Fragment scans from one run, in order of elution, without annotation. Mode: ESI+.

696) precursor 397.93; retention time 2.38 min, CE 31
[353.99/100 | 385.93/71 | 339.68/67 | 318.30/48 | 391.64/40 | 156.09/35 | 255.20/20 | 358.82/14 | 253.67/13 | 157.22/12 | 345.80/7 | 355.26/7 | 348.91/7 | 334.02/6 | 376.87/6 | 362.58/6 | 252.13/6 | 344.78/5]

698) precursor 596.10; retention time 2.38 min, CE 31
[587.05/100 | 578.03/21 | 517.99/19 | 255.10/15 | 354.25/12 | 524.27/12 | 546.31/10 | 467.33/9 | 538.43/8 | 403.01/7 | 588.00/6 | 508.94/6 | 547.02/6 | 578.96/5 | 369.21/4 | 506.19/4 | 564.60/4 | 237.20/4]

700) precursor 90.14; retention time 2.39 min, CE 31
[61.92/100 | 72.07/80 | 73.16/8 | 60.57/8 | 90.11/1]

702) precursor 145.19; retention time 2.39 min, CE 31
[85.08/100 | 127.07/49 | 86.10/6 | 103.18/4 | 99.16/2 | 88.18/1]

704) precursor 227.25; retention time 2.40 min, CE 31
[209.21/100 | 100.15/4 | 210.21/3 | 117.13/2]

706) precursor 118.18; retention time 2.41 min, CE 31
[72.10/100]

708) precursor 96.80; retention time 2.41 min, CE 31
[69.07/100 | 79.19/75 | 55.20/48 | 67.94/22 | 66.79/9 | 82.43/8 | 78.12/7 | 97.00/3]

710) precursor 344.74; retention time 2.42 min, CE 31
[243.10/100 | 215.19/44 | 335.90/24 | 317.31/15 | 244.20/9 | 326.99/6 | 216.27/5 | 132.17/4 | 315.22/4 | 197.19/2 | 318.27/2 | 288.12/2 | 321.76/2 | 129.22/2 | 279.37/2 | 297.22/1]

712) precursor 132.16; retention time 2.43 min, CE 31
[86.16/100]

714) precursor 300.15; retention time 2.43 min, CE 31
[283.12/100]

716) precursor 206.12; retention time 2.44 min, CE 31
[188.02/100 | 206.06/20 | 189.03/12 | 187.42/9 | 160.04/8 | 179.27/6 | 173.92/2 | 178.12/2 | 161.05/1 | 170.09/1]

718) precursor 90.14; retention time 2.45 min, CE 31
[72.13/100 | 62.08/79 | 61.47/29 | 60.78/12 | 73.16/8 | 90.16/6 | 58.28/2]

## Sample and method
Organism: Rattus norvegicus
MS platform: Thermo Q Exactive Orbitrap
Method: positive mode, reversed phase C18-PFP
Material: brain tissue
Run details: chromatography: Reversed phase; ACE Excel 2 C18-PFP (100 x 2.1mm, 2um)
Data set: Cocaine administration and withdrawal
